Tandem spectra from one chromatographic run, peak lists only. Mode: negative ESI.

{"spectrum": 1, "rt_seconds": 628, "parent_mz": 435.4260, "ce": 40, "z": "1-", "ions": {"78.9578": 10, "110.9840": 8, "167.0105": 10, "185.0211": 2, "267.2330": 100, "268.2358": 4}}

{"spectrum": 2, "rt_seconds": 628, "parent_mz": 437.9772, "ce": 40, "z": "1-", "ions": {"78.9577": 18, "80.9618": 3, "110.9839": 12, "112.9883": 4, "167.0107": 10, "168.0139": 4, "169.0150": 6, "267.2328": 55, "268.2362": 56, "269.2392": 100, "270.2421": 9}}

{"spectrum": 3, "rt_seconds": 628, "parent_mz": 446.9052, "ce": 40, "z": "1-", "ions": {"118.9656": 4, "146.9599": 53, "174.9551": 100, "242.9419": 42, "242.9630": 4, "429.6899": 4}}

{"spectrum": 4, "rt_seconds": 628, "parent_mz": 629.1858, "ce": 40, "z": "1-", "ions": {"78.9579": 11, "102.9555": 49, "167.0095": 13, "216.0352": 11, "267.2331": 100, "337.9536": 10, "344.8130": 10, "435.2537": 24, "493.2111": 55}}

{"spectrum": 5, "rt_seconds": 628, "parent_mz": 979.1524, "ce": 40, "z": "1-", "ions": {"78.9578": 20, "112.9843": 100, "152.9949": 16, "167.0107": 22, "180.9725": 14, "248.9599": 35, "267.2327": 82, "316.9485": 17, "435.2533": 16, "446.9289": 12, "503.2377": 27, "512.9221": 9, "514.9126": 8, "639.2181": 13}}

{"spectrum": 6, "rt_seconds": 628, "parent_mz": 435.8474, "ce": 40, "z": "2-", "ions": {"78.9578": 7, "110.9840": 7, "167.0104": 11, "185.0213": 2, "267.2330": 100, "268.2363": 13}}

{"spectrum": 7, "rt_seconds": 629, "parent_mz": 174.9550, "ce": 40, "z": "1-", "ions": {"100.9247": 2, "116.9273": 2, "118.9650": 37, "146.9601": 100, "160.9760": 6, "174.9552": 15}}

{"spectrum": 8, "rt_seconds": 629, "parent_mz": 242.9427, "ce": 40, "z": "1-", "ions": {"115.9195": 2, "118.9650": 13, "146.9601": 69, "160.9758": 3, "174.9551": 100}}

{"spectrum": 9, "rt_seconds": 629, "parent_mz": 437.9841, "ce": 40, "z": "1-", "ions": {"78.9578": 17, "80.9620": 3, "110.9840": 10, "112.9884": 3, "167.0106": 10, "168.0142": 4, "169.0146": 5, "185.0207": 2, "187.0254": 2, "218.1769": 7, "267.2329": 51, "268.2362": 55, "269.2391": 100, "270.2429": 7}}

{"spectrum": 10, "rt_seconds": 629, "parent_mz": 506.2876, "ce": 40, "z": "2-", "ions": {"78.9580": 22, "152.9946": 43, "253.2185": 21, "255.2321": 12, "267.2329": 100, "268.2364": 42, "270.2426": 19, "303.4530": 10, "309.2798": 23, "436.2576": 9, "438.2592": 35, "506.2863": 52, "822.0936": 8, "900.1082": 7}}

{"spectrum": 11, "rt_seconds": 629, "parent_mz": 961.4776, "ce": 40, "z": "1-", "ions": {"78.9577": 17, "110.9839": 9, "167.0106": 13, "220.0892": 5, "220.1155": 6, "266.9146": 2, "267.2327": 100, "268.2354": 4, "435.2510": 56, "435.3158": 3, "503.2354": 14, "552.1486": 2, "893.5035": 7}}

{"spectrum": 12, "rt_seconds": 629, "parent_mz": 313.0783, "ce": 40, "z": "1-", "ions": {"70.0298": 7, "74.9894": 30, "91.0208": 100, "93.0001": 13, "196.8806": 7, "220.0667": 11, "220.1068": 15, "224.8282": 12, "244.9840": 9, "252.9894": 10, "267.2336": 10, "272.9965": 11}}

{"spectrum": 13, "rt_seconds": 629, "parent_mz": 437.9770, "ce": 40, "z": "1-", "ions": {"78.9578": 17, "80.9624": 2, "110.9839": 11, "112.9883": 3, "167.0105": 11, "168.0137": 5, "169.0148": 5, "185.0215": 2, "267.2328": 52, "268.2362": 46, "269.2392": 100, "270.2422": 8}}

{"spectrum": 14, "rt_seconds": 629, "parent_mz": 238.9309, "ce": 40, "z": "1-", "ions": {"74.9896": 8, "91.0209": 8, "102.9556": 56, "112.9846": 4, "115.9915": 2, "149.0087": 2, "153.9773": 2, "190.9913": 4, "199.0003": 2, "218.9878": 5, "219.0082": 18, "223.0277": 100, "224.0294": 4}}

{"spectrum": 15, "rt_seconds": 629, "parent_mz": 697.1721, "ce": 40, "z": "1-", "ions": {"66.0062": 16, "69.0831": 21, "102.0265": 17, "102.9554": 73, "110.9839": 19, "112.9844": 24, "167.0109": 22, "174.9568": 22, "267.2323": 100, "294.1601": 19, "435.2534": 23, "493.2114": 49, "535.8024": 21}}

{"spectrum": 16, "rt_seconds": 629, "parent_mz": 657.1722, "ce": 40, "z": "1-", "ions": {"100.9325": 4, "112.9843": 100, "115.9194": 12, "130.9429": 9, "180.9724": 12, "218.2417": 8, "218.2691": 6, "248.9599": 39, "316.9474": 28, "384.9355": 8}}

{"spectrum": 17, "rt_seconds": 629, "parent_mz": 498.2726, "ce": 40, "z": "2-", "ions": {"78.9581": 25, "111.8490": 15, "150.8586": 17, "152.9953": 56, "218.2307": 50, "218.2703": 28, "224.8343": 19, "224.8573": 18, "253.2169": 100, "267.2330": 29, "473.0866": 16, "498.2763": 56, "500.2034": 17, "890.9295": 17}}

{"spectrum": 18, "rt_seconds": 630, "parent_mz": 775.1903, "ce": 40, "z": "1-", "ions": {"78.9577": 9, "98.8922": 2, "110.9838": 6, "112.9844": 50, "151.0536": 3, "167.0105": 18, "180.9723": 5, "248.9590": 6, "267.2330": 100, "335.2212": 6, "435.2516": 24, "503.2405": 35, "571.2233": 4, "593.2138": 4}}

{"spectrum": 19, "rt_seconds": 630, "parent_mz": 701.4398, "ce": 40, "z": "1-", "ions": {"78.9579": 20, "110.9841": 11, "167.0111": 7, "217.9271": 69, "227.2016": 100, "255.2340": 32, "268.3199": 5, "633.4492": 30}}

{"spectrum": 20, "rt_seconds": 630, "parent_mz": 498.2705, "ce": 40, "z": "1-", "ions": {"57.0279": 11, "58.9797": 11, "78.9579": 30, "150.1927": 14, "152.9946": 43, "174.7886": 12, "179.9592": 12, "218.2079": 51, "218.2337": 100, "253.2165": 61, "267.2343": 13, "463.8106": 14}}

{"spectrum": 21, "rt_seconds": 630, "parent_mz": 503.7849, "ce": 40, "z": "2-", "ions": {"78.9578": 7, "110.9839": 6, "167.0104": 10, "185.0209": 3, "267.2329": 100, "268.2360": 8, "435.2513": 64, "436.2542": 7}}

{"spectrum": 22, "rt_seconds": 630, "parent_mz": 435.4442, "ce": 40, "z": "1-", "ions": {"78.9578": 10, "110.9840": 8, "167.0105": 10, "185.0212": 2, "267.2330": 100, "268.2362": 6}}

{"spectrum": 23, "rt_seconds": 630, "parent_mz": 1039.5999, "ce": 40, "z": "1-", "ions": {"78.9578": 81, "96.9678": 6, "112.9842": 9, "152.9946": 100, "267.2328": 48, "281.2477": 16, "333.2274": 6, "546.2881": 6, "560.3022": 9, "574.3206": 12, "641.1050": 6, "694.2192": 7, "1007.5682": 15, "1039.6121": 22}}

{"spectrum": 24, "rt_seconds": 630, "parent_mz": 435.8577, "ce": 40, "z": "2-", "ions": {"78.9577": 8, "110.9839": 7, "167.0104": 11, "185.0210": 2, "267.2329": 100, "268.2361": 11}}

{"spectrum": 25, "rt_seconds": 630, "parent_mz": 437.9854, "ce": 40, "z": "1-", "ions": {"78.9578": 16, "80.9619": 3, "110.9839": 12, "112.9881": 3, "167.0105": 10, "168.0141": 4, "169.0150": 5, "267.2328": 52, "268.2362": 55, "269.2392": 100, "270.2419": 8}}

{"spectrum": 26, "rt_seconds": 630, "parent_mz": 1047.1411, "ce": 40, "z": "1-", "ions": {"78.9579": 25, "112.9846": 72, "152.9943": 28, "167.0099": 8, "217.7872": 100, "248.9604": 33, "267.2326": 92, "316.9471": 11, "435.2507": 27, "446.9295": 14, "503.2420": 13, "518.5299": 10, "639.2199": 16, "728.1770": 8}}

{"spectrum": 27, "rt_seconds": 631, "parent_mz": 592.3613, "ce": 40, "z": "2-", "ions": {"112.9843": 8, "152.9947": 60, "167.0104": 28, "184.5522": 6, "218.2553": 49, "234.9991": 13, "267.2328": 100, "279.2325": 78, "280.2365": 7, "292.0589": 15, "335.2220": 8, "457.2357": 9, "819.8103": 7, "1017.5703": 7}}

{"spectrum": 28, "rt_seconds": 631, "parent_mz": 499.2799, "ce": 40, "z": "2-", "ions": {"78.9578": 16, "94.2126": 9, "96.3665": 11, "130.9824": 15, "152.9941": 53, "158.9778": 43, "217.8900": 100, "226.9659": 20, "227.2017": 48, "253.2179": 39, "254.2196": 20, "267.2339": 34, "475.6192": 12, "798.5101": 13}}

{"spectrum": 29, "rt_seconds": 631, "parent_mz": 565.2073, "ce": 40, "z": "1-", "ions": {"78.9580": 100, "136.9326": 27, "152.9946": 55, "164.9265": 47, "167.0113": 41, "217.8782": 83, "217.9166": 59, "224.8448": 32, "267.2340": 27, "268.9766": 32, "387.1628": 44, "473.1854": 25, "489.0104": 24, "519.2070": 97}}

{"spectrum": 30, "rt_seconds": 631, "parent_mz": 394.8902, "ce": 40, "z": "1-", "ions": {"78.9577": 5, "102.9475": 8, "110.9839": 5, "146.9374": 10, "167.0103": 4, "190.9282": 15, "227.1750": 3, "227.2011": 100, "334.9938": 3}}

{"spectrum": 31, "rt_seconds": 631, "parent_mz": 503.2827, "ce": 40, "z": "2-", "ions": {"78.9578": 7, "110.9840": 6, "167.0105": 10, "185.0212": 3, "267.2331": 100, "268.2362": 8, "435.2516": 62, "436.2545": 6}}

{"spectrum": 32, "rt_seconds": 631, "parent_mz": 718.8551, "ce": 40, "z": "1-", "ions": {"50.0306": 9, "146.9600": 47, "174.9552": 100, "224.0203": 8, "242.9432": 25, "292.7021": 8, "310.9315": 25, "312.3019": 8, "378.9197": 23, "652.9669": 9, "678.9955": 10}}

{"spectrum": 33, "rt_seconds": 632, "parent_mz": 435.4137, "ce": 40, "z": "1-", "ions": {"78.9578": 9, "110.9840": 7, "167.0105": 10, "185.0210": 2, "267.2331": 100, "268.2361": 5}}

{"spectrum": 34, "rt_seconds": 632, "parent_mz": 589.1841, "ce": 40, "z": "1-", "ions": {"100.9325": 4, "112.9844": 100, "115.9195": 15, "130.9428": 11, "147.0834": 3, "180.9721": 17, "248.9600": 50, "316.9473": 27, "384.9364": 3}}

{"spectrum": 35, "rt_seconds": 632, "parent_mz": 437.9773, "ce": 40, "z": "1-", "ions": {"78.9578": 18, "80.9622": 4, "110.9840": 11, "112.9884": 3, "167.0105": 11, "168.0140": 5, "169.0147": 5, "185.0214": 2, "187.0255": 2, "267.2328": 53, "268.2362": 53, "269.2392": 100, "270.2426": 9}}

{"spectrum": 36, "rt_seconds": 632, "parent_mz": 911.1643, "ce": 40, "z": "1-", "ions": {"78.9580": 13, "112.9844": 100, "139.9228": 8, "167.0106": 13, "180.9722": 12, "248.9603": 34, "267.2326": 100, "335.2194": 9, "435.2500": 17, "446.9265": 8, "503.2409": 31, "571.2226": 9, "593.2096": 13, "639.2104": 9}}

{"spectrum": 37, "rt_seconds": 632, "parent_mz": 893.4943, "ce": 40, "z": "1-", "ions": {"78.9577": 16, "110.9840": 10, "149.0087": 2, "152.9946": 3, "167.0103": 9, "185.0212": 3, "218.2047": 28, "267.2326": 100, "268.2361": 4, "429.3606": 3, "435.2507": 66, "435.3161": 4, "868.9877": 3, "893.5027": 6}}

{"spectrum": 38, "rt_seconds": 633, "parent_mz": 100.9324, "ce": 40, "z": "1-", "ions": {"83.9298": 1, "85.9997": 3, "100.9323": 100}}

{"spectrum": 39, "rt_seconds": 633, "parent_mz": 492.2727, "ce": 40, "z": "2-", "ions": {"78.9578": 21, "152.9948": 38, "196.0363": 9, "218.1379": 17, "218.1656": 21, "227.2010": 59, "255.2322": 6, "256.2354": 17, "267.2328": 100, "295.2640": 67, "424.2509": 26, "492.2769": 41, "563.3160": 5, "717.3033": 6}}

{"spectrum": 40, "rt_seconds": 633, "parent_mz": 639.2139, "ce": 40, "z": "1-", "ions": {"78.9578": 14, "110.9839": 9, "112.9844": 22, "167.0104": 16, "185.0211": 3, "234.9992": 2, "267.2328": 100, "268.2361": 4, "335.2202": 3, "435.2512": 57, "436.2543": 2, "503.2374": 31, "504.2455": 3}}

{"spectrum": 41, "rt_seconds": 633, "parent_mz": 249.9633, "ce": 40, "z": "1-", "ions": {"79.9561": 23, "112.9844": 98, "113.9877": 100, "175.0282": 8}}

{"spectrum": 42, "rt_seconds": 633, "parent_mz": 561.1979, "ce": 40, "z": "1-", "ions": {"78.9575": 26, "102.9555": 16, "110.9840": 10, "112.9843": 12, "152.9949": 30, "167.0107": 13, "267.2334": 100, "267.2635": 14, "268.2364": 19, "295.8726": 10, "371.8903": 11, "435.2533": 11, "493.2101": 47, "551.3475": 10}}

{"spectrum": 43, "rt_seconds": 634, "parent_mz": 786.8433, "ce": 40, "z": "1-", "ions": {"78.9726": 9, "146.9603": 31, "174.9553": 100, "217.9309": 99, "218.8185": 10, "242.9426": 20, "310.9318": 26, "378.9215": 30, "629.6879": 11, "729.8779": 11}}

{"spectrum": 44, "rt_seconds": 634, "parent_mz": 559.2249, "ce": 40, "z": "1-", "ions": {"78.9577": 39, "152.9950": 33, "167.0103": 14, "255.2328": 100, "267.2340": 27, "409.6767": 16, "423.2518": 44, "478.1945": 14, "491.2409": 26}}

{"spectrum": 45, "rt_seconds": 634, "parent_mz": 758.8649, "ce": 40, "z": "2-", "ions": {"112.9843": 100, "118.3835": 10, "151.0665": 10, "152.9950": 18, "180.9719": 22, "224.8389": 17, "248.9598": 46, "250.1128": 10, "316.9466": 29, "384.9354": 18, "439.5227": 11, "452.9217": 15, "520.9090": 19, "713.9850": 10}}

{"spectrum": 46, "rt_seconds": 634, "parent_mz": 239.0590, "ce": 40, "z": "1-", "ions": {"74.9894": 9, "91.0207": 7, "102.9555": 57, "112.9845": 3, "149.0088": 2, "206.9962": 2, "223.0026": 3, "223.0278": 100, "224.0278": 3}}

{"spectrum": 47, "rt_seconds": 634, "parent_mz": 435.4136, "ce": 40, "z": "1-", "ions": {"78.9578": 10, "110.9840": 8, "167.0105": 9, "185.0213": 2, "267.2331": 100, "268.2361": 6}}

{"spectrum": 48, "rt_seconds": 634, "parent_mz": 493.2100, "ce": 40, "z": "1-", "ions": {"78.9579": 23, "110.9838": 5, "114.0256": 3, "152.9949": 23, "167.0107": 10, "227.2010": 25, "228.2044": 11, "267.2327": 100, "268.2369": 17, "295.2650": 6, "296.2668": 12, "425.2559": 5, "435.2507": 29, "493.2105": 27}}

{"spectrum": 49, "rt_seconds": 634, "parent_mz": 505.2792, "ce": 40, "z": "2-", "ions": {"78.9578": 16, "110.9841": 8, "152.9942": 22, "164.9271": 13, "167.0106": 9, "174.9557": 7, "218.2570": 15, "218.2840": 28, "253.2170": 41, "267.2325": 100, "268.2362": 44, "269.2393": 79, "435.2555": 7, "437.2573": 93}}

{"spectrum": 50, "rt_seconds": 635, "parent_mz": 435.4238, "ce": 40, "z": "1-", "ions": {"78.9578": 9, "110.9840": 8, "167.0105": 10, "185.0211": 2, "267.2330": 100, "268.2358": 6}}

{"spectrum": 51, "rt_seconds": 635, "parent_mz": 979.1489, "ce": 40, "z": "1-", "ions": {"78.9578": 36, "112.9843": 100, "152.9945": 12, "167.0104": 13, "180.9722": 14, "224.8359": 11, "224.8578": 12, "248.9608": 33, "267.2323": 80, "316.9460": 15, "435.2512": 30, "446.9313": 11, "503.2348": 17, "639.2175": 21}}

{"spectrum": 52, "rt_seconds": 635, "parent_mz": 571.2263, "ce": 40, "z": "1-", "ions": {"78.9578": 9, "110.9840": 6, "112.9841": 5, "167.0103": 12, "267.2328": 100, "268.2349": 5, "435.2512": 56, "436.2544": 3, "503.2371": 25}}

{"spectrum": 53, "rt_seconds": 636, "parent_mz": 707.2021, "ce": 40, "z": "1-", "ions": {"76.9378": 3, "78.9578": 9, "110.9836": 7, "112.9843": 34, "167.0101": 19, "180.9727": 3, "207.2409": 3, "267.2327": 100, "319.2850": 3, "335.2219": 3, "435.2511": 31, "478.0356": 3, "503.1078": 3, "503.2381": 50}}

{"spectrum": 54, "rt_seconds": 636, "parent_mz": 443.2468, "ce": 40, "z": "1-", "ions": {"102.9556": 79, "112.9840": 19, "152.9957": 4, "159.0831": 4, "170.9439": 8, "238.9308": 36, "277.0762": 4, "306.9197": 4, "357.1402": 5, "359.1531": 100, "360.1583": 6, "427.2160": 42, "428.2163": 5, "443.2485": 19}}

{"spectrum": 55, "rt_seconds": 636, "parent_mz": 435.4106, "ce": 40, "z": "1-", "ions": {"78.9578": 10, "110.9840": 7, "167.0104": 10, "185.0209": 2, "267.2330": 100, "268.2362": 6}}

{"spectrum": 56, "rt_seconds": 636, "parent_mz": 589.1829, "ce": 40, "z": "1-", "ions": {"112.9844": 100, "115.9196": 6, "130.9430": 5, "147.0835": 3, "180.9721": 17, "248.9601": 47, "316.9476": 26, "384.9350": 4}}

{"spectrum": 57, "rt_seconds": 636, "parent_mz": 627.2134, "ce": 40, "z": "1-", "ions": {"52.9222": 12, "78.9576": 17, "112.9843": 20, "152.9935": 13, "167.0095": 13, "255.2323": 100, "269.7074": 16, "330.0717": 15, "423.2528": 28, "491.2388": 24}}

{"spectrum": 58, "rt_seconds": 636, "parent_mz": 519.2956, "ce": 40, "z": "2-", "ions": {"78.9578": 47, "110.9743": 22, "152.9945": 68, "167.0103": 12, "178.9620": 14, "220.5560": 20, "253.2180": 15, "254.2202": 9, "267.2326": 100, "281.2477": 48, "295.2643": 15, "451.2691": 7, "519.2993": 61, "580.7626": 7}}

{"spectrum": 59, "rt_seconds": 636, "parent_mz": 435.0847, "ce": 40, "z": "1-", "ions": {"78.9578": 10, "110.9840": 7, "167.0105": 9, "185.0211": 2, "267.2329": 100, "268.2360": 3}}

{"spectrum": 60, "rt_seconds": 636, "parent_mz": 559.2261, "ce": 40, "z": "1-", "ions": {"78.9580": 24, "115.1056": 7, "121.9089": 7, "152.9947": 15, "167.0107": 11, "217.8846": 11, "217.9197": 31, "217.9578": 9, "245.2238": 7, "245.7456": 8, "255.2327": 100, "267.2326": 14, "423.2524": 48, "491.2426": 24}}

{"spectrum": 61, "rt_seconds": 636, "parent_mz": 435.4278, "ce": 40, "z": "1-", "ions": {"78.9577": 8, "110.9839": 7, "167.0105": 9, "185.0209": 2, "267.2331": 100, "268.2361": 6}}

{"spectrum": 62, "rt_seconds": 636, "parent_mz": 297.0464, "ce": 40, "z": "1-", "ions": {"64.0403": 9, "92.9267": 33, "102.9554": 17, "149.0086": 41, "160.9748": 21, "221.0565": 18, "221.0826": 31, "228.9880": 12, "236.9985": 9, "256.9834": 18, "264.9839": 32, "276.9893": 25, "281.0155": 18, "297.0472": 100}}

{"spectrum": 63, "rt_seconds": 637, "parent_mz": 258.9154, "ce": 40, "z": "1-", "ions": {"61.9115": 12, "102.9475": 100, "146.9373": 80, "154.9915": 27, "163.9587": 11, "173.0468": 14, "174.9979": 24, "190.9279": 22, "190.9915": 13, "192.9894": 13, "194.1897": 14, "195.0045": 11, "220.7625": 43, "238.9933": 19}}

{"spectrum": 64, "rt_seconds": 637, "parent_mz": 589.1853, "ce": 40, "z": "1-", "ions": {"112.9844": 100, "115.9193": 5, "130.9427": 4, "147.0836": 3, "180.9721": 15, "217.7878": 2, "248.9600": 49, "316.9474": 25, "384.9362": 3}}

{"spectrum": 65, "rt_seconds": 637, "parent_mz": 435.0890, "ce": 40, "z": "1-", "ions": {"78.9578": 9, "110.9839": 8, "167.0104": 9, "185.0208": 2, "217.9120": 3, "267.2329": 100, "268.2364": 2}}

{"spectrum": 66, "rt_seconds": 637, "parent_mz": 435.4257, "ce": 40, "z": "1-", "ions": {"78.9578": 10, "110.9840": 8, "167.0105": 10, "185.0211": 2, "267.2331": 100, "268.2359": 5}}

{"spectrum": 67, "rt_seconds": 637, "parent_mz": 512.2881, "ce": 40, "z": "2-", "ions": {"78.9578": 14, "102.9555": 7, "104.9527": 9, "112.9850": 6, "152.9944": 38, "219.5935": 8, "219.6193": 18, "240.9279": 8, "253.2164": 7, "267.2327": 100, "268.2365": 8, "512.2903": 25, "693.4081": 5, "757.3494": 8}}

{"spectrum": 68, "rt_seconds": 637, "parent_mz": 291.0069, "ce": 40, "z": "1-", "ions": {"86.9850": 25, "112.9843": 100, "116.9943": 10, "152.9947": 21, "154.9727": 31, "166.9920": 17, "175.9533": 9, "186.9977": 22, "207.0044": 11, "222.9605": 18, "224.8299": 16, "224.8526": 15, "250.9922": 11, "253.2174": 15}}

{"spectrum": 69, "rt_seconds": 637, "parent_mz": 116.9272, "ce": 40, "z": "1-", "ions": {"99.9246": 18, "100.9246": 4, "116.9277": 100}}

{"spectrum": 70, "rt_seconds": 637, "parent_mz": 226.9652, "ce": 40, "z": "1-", "ions": {"51.9827": 5, "67.9996": 5, "70.9976": 8, "86.9921": 7, "92.9943": 6, "102.9876": 16, "114.9880": 8, "130.9825": 83, "142.9913": 16, "158.9774": 100, "162.9976": 13, "206.9866": 9, "218.2104": 64}}

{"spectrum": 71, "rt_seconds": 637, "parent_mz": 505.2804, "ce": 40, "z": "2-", "ions": {"78.9576": 22, "152.9945": 39, "164.9265": 15, "167.0102": 8, "218.1951": 16, "218.6981": 16, "218.7216": 23, "253.2166": 72, "267.2330": 100, "268.2362": 24, "269.2388": 43, "437.2566": 61, "505.2729": 13, "757.3481": 10}}

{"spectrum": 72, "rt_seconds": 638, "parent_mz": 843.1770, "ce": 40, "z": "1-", "ions": {"78.9575": 11, "112.9843": 100, "180.9724": 17, "181.9994": 12, "248.9614": 24, "267.2329": 98, "332.3006": 13, "435.2523": 16, "503.2419": 57}}

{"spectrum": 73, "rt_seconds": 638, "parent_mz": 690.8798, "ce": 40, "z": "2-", "ions": {"104.9525": 12, "112.9843": 97, "113.3108": 11, "130.9421": 14, "152.9946": 15, "180.9724": 17, "218.4989": 100, "227.2001": 13, "248.9605": 33, "316.9473": 18, "346.0761": 12, "836.9537": 13}}

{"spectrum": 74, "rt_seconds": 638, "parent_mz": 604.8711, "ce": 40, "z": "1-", "ions": {"78.9578": 41, "84.9151": 5, "112.9844": 24, "152.9946": 47, "180.2034": 5, "180.9730": 5, "199.1694": 5, "227.2009": 100, "248.9591": 10, "267.2343": 27, "401.8736": 5, "421.2393": 6, "513.0914": 5, "560.3007": 16}}

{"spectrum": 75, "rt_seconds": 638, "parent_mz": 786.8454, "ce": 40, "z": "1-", "ions": {"106.0540": 9, "112.9842": 15, "146.9610": 41, "174.9551": 100, "218.7603": 8, "242.9443": 22, "310.9320": 17, "378.9187": 27, "448.2485": 12, "558.7623": 9, "612.5609": 9}}

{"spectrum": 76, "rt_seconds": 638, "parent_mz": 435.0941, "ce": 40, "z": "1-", "ions": {"78.9578": 9, "110.9840": 7, "167.0104": 9, "185.0209": 2, "267.2330": 100, "268.2361": 3}}

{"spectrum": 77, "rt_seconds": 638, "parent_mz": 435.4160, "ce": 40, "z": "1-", "ions": {"78.9578": 10, "110.9840": 7, "167.0104": 9, "185.0211": 2, "267.2330": 100, "268.2362": 6}}

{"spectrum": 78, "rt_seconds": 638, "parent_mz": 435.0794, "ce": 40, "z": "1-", "ions": {"78.9578": 9, "110.9839": 7, "167.0106": 8, "185.0210": 2, "267.2330": 100, "268.2359": 2}}

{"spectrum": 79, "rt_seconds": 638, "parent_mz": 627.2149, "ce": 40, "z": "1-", "ions": {"78.9579": 9, "112.9843": 21, "167.0105": 14, "208.1623": 6, "218.9688": 55, "255.2326": 100, "323.2198": 7, "336.6759": 7, "345.8063": 8, "423.2515": 52, "491.2395": 37}}

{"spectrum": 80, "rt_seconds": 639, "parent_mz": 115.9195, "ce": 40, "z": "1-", "ions": {"99.9245": 31, "100.9247": 2, "115.9196": 100}}

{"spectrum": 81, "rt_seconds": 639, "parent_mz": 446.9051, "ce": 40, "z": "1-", "ions": {"101.0381": 3, "118.9649": 4, "146.9601": 45, "174.9551": 100, "242.9425": 46, "242.9673": 3, "310.9305": 6, "332.6968": 3, "362.1541": 4}}

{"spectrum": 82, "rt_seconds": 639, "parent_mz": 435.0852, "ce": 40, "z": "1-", "ions": {"78.9578": 8, "110.9840": 8, "167.0104": 9, "185.0210": 2, "267.2330": 100, "268.2362": 3}}

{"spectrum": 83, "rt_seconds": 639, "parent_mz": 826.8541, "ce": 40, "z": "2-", "ions": {"122.2774": 17, "124.7524": 17, "152.9956": 18, "160.2437": 17, "180.9718": 48, "223.1875": 15, "224.8411": 26, "248.9601": 100, "316.9474": 46, "329.1389": 19, "384.9362": 27, "452.9177": 19, "520.9057": 27, "588.9080": 27}}

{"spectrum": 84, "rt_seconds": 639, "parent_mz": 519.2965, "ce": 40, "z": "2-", "ions": {"78.9577": 45, "110.9746": 32, "152.9947": 70, "178.9626": 11, "218.1397": 75, "253.2168": 23, "267.2328": 100, "281.2481": 56, "295.2639": 20, "314.9866": 10, "395.0082": 9, "451.2690": 9, "519.2927": 69, "771.3578": 10}}

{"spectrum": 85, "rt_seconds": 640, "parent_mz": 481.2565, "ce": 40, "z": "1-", "ions": {"60.0595": 5, "61.0046": 5, "78.9577": 12, "152.9945": 16, "167.0098": 5, "218.0239": 58, "253.2171": 100, "255.2324": 36, "315.1761": 4, "342.8680": 5, "423.2538": 8}}

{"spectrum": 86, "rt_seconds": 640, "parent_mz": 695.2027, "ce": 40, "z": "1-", "ions": {"78.9578": 23, "82.9064": 9, "112.9844": 53, "167.0107": 19, "227.2006": 14, "255.2330": 100, "322.2327": 11, "423.2510": 46, "491.2361": 44, "531.5848": 12}}

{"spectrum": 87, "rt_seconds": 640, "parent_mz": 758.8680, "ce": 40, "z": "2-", "ions": {"112.9842": 100, "115.9190": 8, "152.9949": 17, "180.9722": 15, "248.9607": 43, "267.2330": 15, "303.4457": 9, "316.9479": 21, "384.9354": 16, "452.9224": 11, "520.9096": 14, "537.5137": 7, "588.8985": 9, "656.8896": 8}}

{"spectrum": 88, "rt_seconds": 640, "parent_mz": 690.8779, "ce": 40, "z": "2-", "ions": {"112.9843": 100, "152.9944": 11, "224.8441": 13, "227.2015": 12, "248.9605": 40, "312.4433": 9, "316.9485": 17, "384.9331": 13, "393.9313": 11, "452.9262": 12}}

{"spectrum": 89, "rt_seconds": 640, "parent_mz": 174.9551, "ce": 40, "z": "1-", "ions": {"100.9247": 2, "116.9273": 2, "118.9650": 35, "146.9601": 100, "160.9760": 6, "174.9550": 15}}

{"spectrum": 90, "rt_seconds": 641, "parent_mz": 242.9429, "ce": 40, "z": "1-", "ions": {"92.9949": 2, "118.9650": 17, "146.9601": 73, "160.9754": 4, "174.9551": 100, "219.0065": 12, "223.0006": 2}}

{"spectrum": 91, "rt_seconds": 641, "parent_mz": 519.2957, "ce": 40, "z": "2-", "ions": {"78.9578": 34, "110.9747": 32, "152.9948": 64, "178.9626": 15, "218.2916": 12, "218.3175": 50, "253.2177": 24, "254.2222": 12, "267.2326": 100, "281.2470": 44, "295.2644": 19, "451.2706": 18, "519.2988": 58, "771.3662": 8}}

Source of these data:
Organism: Edwardsiella tarda
Instrument: Agilent 6470A
Treatment: exogenous L-arginine
Strain: ATCC 15947
Time: 5 h
Material: Bacterial cells
Medium: M9 minimal medium
Sample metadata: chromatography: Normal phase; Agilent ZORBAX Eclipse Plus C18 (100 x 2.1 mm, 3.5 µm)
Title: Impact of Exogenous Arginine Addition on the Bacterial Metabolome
